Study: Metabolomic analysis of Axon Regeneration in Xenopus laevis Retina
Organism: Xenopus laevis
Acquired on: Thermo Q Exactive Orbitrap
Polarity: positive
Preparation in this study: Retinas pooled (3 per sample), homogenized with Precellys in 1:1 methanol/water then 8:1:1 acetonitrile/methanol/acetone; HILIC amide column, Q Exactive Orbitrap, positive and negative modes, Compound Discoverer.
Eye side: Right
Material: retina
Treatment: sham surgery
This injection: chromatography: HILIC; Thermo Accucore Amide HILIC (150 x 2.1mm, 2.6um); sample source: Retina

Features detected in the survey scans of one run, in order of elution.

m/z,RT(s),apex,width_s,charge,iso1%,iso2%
237.0297,154,1.0e5,7,-,-,-
207.1585,154,9.8e4,24,-,-,-
299.1996,154,9.2e4,22,-,-,-
568.9198,154,9.1e4,7,-,-,-
592.9201,154,8.9e4,7,-,-,-
415.2101,154,8.7e4,15,-,-,-
572.9142,154,8.7e4,9,-,-,-
175.0007,154,8.4e4,7,-,-,-
610.9303,154,8.2e4,9,-,-,-
212.9853,154,7.8e4,7,-,-,-
184.9850,154,7.8e4,7,-,-,-
217.9780,154,6.8e4,7,-,-,-
261.1300,157,4.4e5,14,-,-,-
305.1560,157,3.4e5,14,-,-,-
217.1040,157,3.1e5,21,-,-,-
484.1673,157,1.0e5,10,-,-,-
321.1299,157,8.0e4,9,-,-,-
318.2169,157,6.9e4,39,-,-,-
83.0564,159,3.1e5,8,-,-,-
210.1693,159,2.1e5,61,-,-,-
139.0498,160,3.5e5,19,-,-,-
334.1581,160,2.4e5,13,-,-,-
536.6112,160,2.0e5,18,-,-,-
301.2040,160,2.0e5,19,-,-,-
284.3377,160,1.7e5,9,-,-,-
460.2530,160,1.6e5,14,-,-,-
342.1007,160,1.0e5,21,-,-,-
91.0543,160,9.7e4,6,-,-,-
245.1853,160,7.8e4,9,-,-,-
241.1830,160,7.8e4,18,-,-,-
267.1330,160,7.1e4,10,-,-,-
252.2161,160,6.9e4,21,-,-,-
388.2527,161,8.6e5,19,1,19,-
432.2790,161,6.8e5,14,1,20,-
488.3566,161,6.2e5,19,-,-,-
336.2361,161,5.4e5,13,-,-,-
476.3051,161,5.2e5,14,1,19,-
444.3305,161,5.1e5,19,-,-,-
520.3312,161,4.2e5,19,1,22,-
654.3958,161,3.4e5,19,1,37,29
564.3572,161,2.9e5,18,1,26,-
664.4609,161,2.2e5,19,-,-,-
366.2909,161,2.0e5,19,-,-,-
533.3861,161,1.9e5,19,-,-,-
345.1645,161,1.4e5,12,-,-,-
524.3145,161,1.3e5,14,-,-,-
312.2886,161,1.3e5,9,-,-,-
285.3271,161,1.3e5,19,-,-,-
390.2393,161,1.3e5,19,-,-,-
479.2948,161,1.1e5,19,-,-,-
359.2212,161,1.1e5,9,-,-,-
336.2423,161,1.1e5,10,-,-,-
648.3779,161,8.8e4,12,-,-,-
226.1278,161,7.3e4,22,-,-,-
364.3407,161,6.9e4,25,-,-,-
250.2005,163,7.6e5,132,-,-,-
337.2452,163,5.2e5,13,-,-,-
523.3210,163,1.3e5,19,-,-,-
295.0873,163,1.3e5,13,-,-,-
150.0579,163,1.2e5,13,-,-,-
537.6145,163,9.9e4,9,-,-,-
692.4040,163,7.5e4,18,-,-,-
210.1330,164,6.4e5,21,1,11,-
208.1174,164,5.3e5,29,1,10,-
180.0875,164,4.6e5,16,-,-,-
148.0964,164,3.1e5,34,-,-,-
345.2299,164,2.0e5,19,-,-,-
168.0650,164,1.8e5,20,-,-,-
244.1900,164,1.8e5,14,-,-,-
113.0709,164,9.8e4,52,-,-,-
225.1451,164,8.0e4,19,-,-,-
100.0871,165,1.7e5,19,-,-,-
388.3925,165,1.5e5,13,-,-,-
342.2628,165,1.5e5,10,1,28,-
742.4478,165,1.4e5,19,-,-,-
594.2960,165,1.4e5,10,-,-,-
508.5800,165,8.6e4,12,-,-,-
107.0605,165,7.9e4,28,-,-,-
374.3405,166,1.6e5,18,-,-,-
126.1105,166,8.7e4,21,-,-,-
229.2713,166,7.7e4,20,-,-,-
278.2318,167,1.5e5,22,-,-,-
340.3926,168,3.8e5,15,1,26,-
167.0923,168,1.2e5,5,-,-,-
414.3351,168,8.8e4,13,-,-,-
136.0502,169,3.2e5,220,-,-,-
836.5196,170,5.6e5,4,1,51,-
83.0687,170,1.2e5,9,-,-,-
401.3077,170,8.6e4,20,-,-,-
599.3882,171,8.6e5,19,1,36,-
326.3770,171,7.1e5,18,1,27,-
346.3092,171,7.1e5,15,1,22,-
118.0862,171,6.7e5,15,-,-,-
354.4081,171,6.1e5,9,1,29,-
576.4088,171,5.6e5,19,-,-,-
282.3146,171,4.9e5,4,-,-,-
360.2367,171,4.3e5,5,1,17,-
132.1016,171,4.3e5,5,-,-,-
635.3649,171,3.8e5,19,1,32,33
348.3249,171,3.5e5,5,1,22,-
233.2005,171,3.3e5,19,-,-,-
277.0768,171,3.2e5,6,1,25,30
263.0880,171,3.1e5,4,-,-,-
353.1442,171,3.1e5,4,1,23,-
300.2887,171,2.9e5,12,1,19,-
337.1452,171,2.9e5,5,-,-,-
79.9901,171,2.8e5,4,-,-,-
296.2422,171,2.8e5,18,-,-,-
318.2781,171,2.7e5,6,-,-,-
378.1968,171,2.5e5,16,1,23,-
608.3831,171,2.5e5,5,1,27,-
328.2318,171,2.4e5,19,-,-,-
270.2782,171,2.3e5,4,-,-,-
489.3598,171,2.3e5,4,-,-,-
316.3200,171,2.1e5,10,-,-,-
305.1559,171,2.1e5,6,-,-,-
372.2420,171,1.9e5,6,-,-,-
362.2466,171,1.9e5,14,-,-,-
160.1327,171,1.8e5,8,-,-,-
273.1663,171,1.8e5,15,-,-,-
338.2597,171,1.8e5,5,-,-,-
567.3470,171,1.8e5,5,-,-,-
322.1344,171,1.8e5,17,-,-,-
330.1987,171,1.7e5,8,-,-,-
280.1899,171,1.7e5,19,-,-,-
428.3357,171,1.6e5,19,-,-,-
346.2212,171,1.6e5,12,-,-,-
612.3663,171,1.5e5,4,-,-,-
312.2157,171,1.5e5,18,-,-,-
115.1229,171,1.4e5,19,-,-,-
472.3617,171,1.4e5,18,-,-,-
462.2964,171,1.4e5,19,-,-,-
557.1775,171,1.4e5,4,-,-,-
611.3733,171,1.4e5,19,-,-,-
441.7865,171,1.4e5,18,-,-,-
621.4383,171,1.3e5,19,-,-,-
277.1131,171,1.3e5,17,-,-,-
144.1379,171,1.3e5,17,-,-,-
336.2732,171,1.3e5,17,-,-,-
91.0544,171,1.2e5,5,-,-,-
786.4736,171,1.2e5,6,-,-,-
495.0887,171,1.2e5,4,-,-,-
576.4310,171,1.1e5,4,-,-,-
228.2316,171,1.1e5,17,-,-,-
372.2580,171,1.1e5,4,-,-,-
511.0837,171,1.1e5,5,-,-,-
376.3561,171,1.0e5,5,-,-,-
374.2612,171,1.0e5,6,-,-,-
320.2243,171,9.6e4,7,-,-,-
506.3227,171,9.3e4,18,-,-,-
110.0713,171,9.2e4,19,-,-,-
328.3198,171,8.8e4,12,-,-,-
652.4092,171,8.3e4,9,-,-,-
372.3571,171,8.0e4,19,-,-,-
153.1382,171,7.9e4,14,-,-,-
166.0971,171,7.6e4,19,-,-,-
403.1920,171,7.2e4,14,-,-,-
347.1295,171,7.2e4,14,-,-,-
75.0939,171,7.1e4,20,-,-,-
864.5508,178,5.6e5,4,1,48,-
166.0719,178,3.7e5,5,-,-,-
92.9456,178,1.8e5,6,-,-,-
146.1172,180,6.8e5,4,-,-,-
574.9095,180,6.8e5,6,-,-,-
217.1041,180,5.4e5,6,-,-,-
399.2494,180,3.9e5,6,-,-,-
88.1125,180,3.6e5,4,-,-,-
284.3238,180,1.9e5,6,-,-,-
444.3072,180,1.6e5,6,-,-,-
333.2050,180,1.4e5,14,-,-,-
213.1520,180,1.1e5,31,-,-,-
144.9818,181,6.6e5,5,-,-,-
367.2832,181,6.4e5,5,1,29,-
200.9961,181,4.8e5,9,-,-,-
196.0034,181,4.4e5,8,-,-,-
591.9360,181,4.1e5,8,-,-,-
203.9950,181,3.6e5,10,-,-,-
146.9800,181,3.4e5,5,-,-,-
327.1329,181,3.4e5,5,-,-,-
339.2519,181,2.7e5,8,-,-,-
240.0270,181,2.5e5,9,-,-,-
215.9827,181,2.0e5,6,-,-,-
165.0780,181,8.8e4,16,-,-,-
211.1071,181,7.3e4,29,-,-,-
95.0242,182,8.4e5,216,-,-,-
551.8934,182,2.1e5,8,-,-,-
533.8823,182,1.7e5,10,-,-,-
447.3568,182,1.2e5,4,-,-,-
237.0297,182,1.0e5,7,-,-,-
226.0115,182,9.3e4,5,-,-,-
592.9200,182,9.0e4,4,-,-,-
412.3409,182,8.9e4,4,-,-,-
865.5542,185,2.8e5,23,-,-,-
92.9455,185,1.7e5,8,-,-,-
576.4088,186,8.7e5,12,1,29,-
305.1562,186,8.7e5,6,-,-,-
476.3052,186,8.5e5,4,1,19,-
180.0586,186,8.4e5,4,-,-,-
251.1845,186,8.4e5,21,1,11,-
217.1042,186,8.3e5,4,-,-,-
